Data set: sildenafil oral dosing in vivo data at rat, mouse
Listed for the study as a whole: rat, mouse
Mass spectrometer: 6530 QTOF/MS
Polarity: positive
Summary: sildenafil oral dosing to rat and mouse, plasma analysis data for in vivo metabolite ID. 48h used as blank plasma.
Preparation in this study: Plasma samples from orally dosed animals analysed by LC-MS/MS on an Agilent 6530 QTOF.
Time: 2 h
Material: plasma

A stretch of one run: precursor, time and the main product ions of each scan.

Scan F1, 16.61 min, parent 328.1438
#1 100.0104 / 45
#2 101.0216 / 100
#3 101.0526 / 34
#4 103.0577 / 32
#5 123.0807 / 37
#6 134.9764 / 31
#7 137.0917 / 46
#8 145.0718 / 68
#9 172.8535 / 39
#10 173.9938 / 30

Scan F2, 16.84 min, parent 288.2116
#1 100.9324 / 53
#2 105.0084 / 33
#3 111.0818 / 50
#4 119.0842 / 100
#5 123.0773 / 37
#6 123.1117 / 42
#7 128.9449 / 50
#8 144.9972 / 36
#9 154.0697 / 30
#10 162.1271 / 45

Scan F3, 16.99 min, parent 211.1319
#1 105.0747 / 85
#2 106.0625 / 100
#3 109.0620 / 69
#4 120.9512 / 42
#5 123.0800 / 49
#6 129.0649 / 57
#7 129.9396 / 48
#8 132.9060 / 60
#9 136.8872 / 39
#10 198.1223 / 61

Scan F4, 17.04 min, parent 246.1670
#1 100.9336 / 43
#2 101.9581 / 42
#3 105.0666 / 79
#4 107.0898 / 100
#5 109.0647 / 76
#6 111.0436 / 54
#7 119.0845 / 82
#8 123.0807 / 82
#9 124.1196 / 44
#10 140.9522 / 41

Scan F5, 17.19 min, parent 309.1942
#1 105.0714 / 44
#2 107.0874 / 42
#3 108.0881 / 47
#4 109.0686 / 81
#5 123.0802 / 100
#6 136.9304 / 42
#7 137.0905 / 63
#8 148.0699 / 49
#9 166.0681 / 56
#10 179.1221 / 41

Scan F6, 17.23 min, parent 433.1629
#1 124.0739 / 13
#2 136.0440 / 13
#3 225.0739 / 15
#4 240.1070 / 19
#5 255.1283 / 26
#6 256.1281 / 15
#7 283.1223 / 35
#8 284.1220 / 12
#9 299.1128 / 100
#10 300.1165 / 14

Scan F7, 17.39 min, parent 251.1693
#1 105.0684 / 100
#2 109.0642 / 56
#3 116.9911 / 75
#4 117.0661 / 52
#5 121.0691 / 60
#6 123.0792 / 84
#7 130.0614 / 49
#8 133.0909 / 93
#9 147.0751 / 66
#10 164.1042 / 99

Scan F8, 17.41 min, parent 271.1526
#1 100.9315 / 88
#2 105.0711 / 98
#3 107.0844 / 65
#4 109.0976 / 40
#5 120.9526 / 100
#6 122.9720 / 37
#7 131.0769 / 59
#8 134.8962 / 54
#9 144.9570 / 37
#10 149.0924 / 38

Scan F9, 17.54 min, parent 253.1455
#1 105.0713 / 18
#2 107.0856 / 17
#3 116.9976 / 12
#4 120.9564 / 9
#5 123.0791 / 13
#6 131.0803 / 12
#7 135.0790 / 100
#8 144.9603 / 75
#9 149.0948 / 17
#10 172.9550 / 63

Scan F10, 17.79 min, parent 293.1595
#1 100.9324 / 51
#2 103.0361 / 48
#3 105.0649 / 54
#4 111.0823 / 53
#5 117.0754 / 49
#6 123.0807 / 100
#7 141.0620 / 51
#8 151.1039 / 59
#9 173.1328 / 51
#10 178.8753 / 70

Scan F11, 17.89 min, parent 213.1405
#1 105.0733 / 100
#2 109.0662 / 30
#3 118.0604 / 24
#4 120.9577 / 50
#5 121.0977 / 26
#6 122.9456 / 25
#7 128.0570 / 28
#8 130.0764 / 31
#9 131.9324 / 67
#10 155.0889 / 25

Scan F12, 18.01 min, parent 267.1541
#1 103.0510 / 91
#2 105.0699 / 75
#3 108.9707 / 95
#4 119.0858 / 100
#5 120.0726 / 85
#6 123.0783 / 69
#7 138.9624 / 89
#8 144.9952 / 85
#9 149.0963 / 86
#10 159.0782 / 74

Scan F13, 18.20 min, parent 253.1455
#1 107.0810 / 11
#2 108.9839 / 15
#3 109.0667 / 12
#4 111.0465 / 13
#5 116.9922 / 13
#6 119.0840 / 13
#7 129.0678 / 13
#8 144.9610 / 100
#9 149.0956 / 10
#10 172.9553 / 99

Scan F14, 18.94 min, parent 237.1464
#1 105.0712 / 62
#2 106.0729 / 36
#3 107.0799 / 46
#4 108.9744 / 38
#5 109.0632 / 34
#6 116.9912 / 67
#7 123.0776 / 100
#8 129.0662 / 33
#9 130.0205 / 31
#10 137.1010 / 34

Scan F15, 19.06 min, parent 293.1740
#1 109.0604 / 75
#2 111.0103 / 65
#3 111.0736 / 65
#4 116.9787 / 89
#5 123.0705 / 74
#6 125.0667 / 85
#7 125.0907 / 67
#8 142.0746 / 100
#9 143.0841 / 56
#10 152.8980 / 72

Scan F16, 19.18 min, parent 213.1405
#1 104.0560 / 55
#2 105.0623 / 64
#3 109.0626 / 66
#4 115.0560 / 58
#5 119.0784 / 100
#6 122.9394 / 77
#7 126.0853 / 53
#8 131.9291 / 56
#9 141.0430 / 83
#10 145.0955 / 54

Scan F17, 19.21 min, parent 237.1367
#1 102.0306 / 82
#2 102.9976 / 46
#3 105.0684 / 100
#4 108.9744 / 48
#5 110.0900 / 49
#6 118.0747 / 36
#7 123.0823 / 46
#8 136.0903 / 41
#9 137.8883 / 31
#10 154.9091 / 43

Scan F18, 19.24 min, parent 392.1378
#1 123.0523 / 22
#2 166.0975 / 33
#3 254.0820 / 31
#4 255.1248 / 68
#5 256.0966 / 72
#6 283.1200 / 80
#7 284.1268 / 42
#8 299.1145 / 100
#9 300.1174 / 24
#10 364.1082 / 31

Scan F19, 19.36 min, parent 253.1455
#1 100.9881 / 9
#2 105.0684 / 13
#3 108.9837 / 16
#4 109.0576 / 10
#5 109.0993 / 8
#6 119.0848 / 8
#7 123.0857 / 10
#8 133.0959 / 8
#9 144.9608 / 91
#10 172.9549 / 100

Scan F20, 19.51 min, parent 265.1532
#1 100.9623 / 67
#2 105.0742 / 70
#3 106.0742 / 70
#4 122.0295 / 60
#5 125.0378 / 76
#6 130.0330 / 74
#7 130.9857 / 56
#8 146.0672 / 72
#9 148.0688 / 100
#10 195.0884 / 61

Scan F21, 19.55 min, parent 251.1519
#1 105.0688 / 100
#2 109.0666 / 61
#3 110.0704 / 64
#4 116.9972 / 77
#5 118.9976 / 50
#6 143.0718 / 54
#7 147.1167 / 84
#8 154.9035 / 43
#9 162.0692 / 68
#10 207.0654 / 52

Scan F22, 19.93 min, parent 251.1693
#1 101.0185 / 51
#2 104.0579 / 49
#3 105.0684 / 55
#4 109.0630 / 100
#5 116.9963 / 70
#6 118.9177 / 52
#7 119.0066 / 64
#8 120.0820 / 55
#9 123.0759 / 88
#10 134.8892 / 98

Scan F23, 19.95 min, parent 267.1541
#1 105.0646 / 43
#2 107.0825 / 89
#3 110.0690 / 32
#4 116.9932 / 51
#5 119.0830 / 93
#6 123.0799 / 100
#7 138.0188 / 38
#8 143.0875 / 71
#9 147.1078 / 39
#10 153.9681 / 42

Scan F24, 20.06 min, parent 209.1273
#1 102.9902 / 53
#2 105.0703 / 69
#3 106.0371 / 28
#4 109.0805 / 40
#5 116.0650 / 28
#6 120.0849 / 100
#7 120.9536 / 36
#8 127.0528 / 27
#9 134.0284 / 31
#10 134.8908 / 46

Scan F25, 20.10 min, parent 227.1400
#1 100.9281 / 16
#2 100.9517 / 15
#3 104.0570 / 23
#4 107.0878 / 14
#5 108.9850 / 42
#6 109.0609 / 22
#7 110.9553 / 13
#8 121.0617 / 18
#9 144.9596 / 100
#10 172.9608 / 16

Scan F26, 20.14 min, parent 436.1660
#1 254.0757 / 17
#2 255.1147 / 16
#3 282.1166 / 7
#4 283.1179 / 100
#5 284.1181 / 18
#6 284.1820 / 6
#7 299.1150 / 18
#8 311.1523 / 13
#9 365.0883 / 21
#10 393.1369 / 8

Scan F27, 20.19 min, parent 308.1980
#1 107.0796 / 24
#2 109.0650 / 19
#3 119.0799 / 14
#4 121.1014 / 21
#5 123.0769 / 33
#6 180.0357 / 19
#7 180.8648 / 18
#8 190.0638 / 24
#9 196.1316 / 100
#10 235.1272 / 21

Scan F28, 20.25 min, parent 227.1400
#1 100.9470 / 49
#2 105.0713 / 19
#3 108.9802 / 16
#4 109.0973 / 47
#5 110.0669 / 14
#6 121.0914 / 12
#7 123.0873 / 15
#8 130.0741 / 12
#9 144.9582 / 100
#10 172.9572 / 19

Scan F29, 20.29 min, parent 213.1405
#1 100.9746 / 55
#2 105.0733 / 41
#3 106.0780 / 44
#4 107.0427 / 93
#5 108.0765 / 51
#6 119.0911 / 42
#7 122.9435 / 64
#8 133.9302 / 100
#9 133.9757 / 42
#10 143.0869 / 48

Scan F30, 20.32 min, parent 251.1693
#1 103.0519 / 59
#2 105.0716 / 86
#3 107.0882 / 58
#4 116.0584 / 48
#5 116.9858 / 77
#6 117.0644 / 100
#7 118.9158 / 45
#8 119.0856 / 81
#9 120.9797 / 48
#10 147.0719 / 91
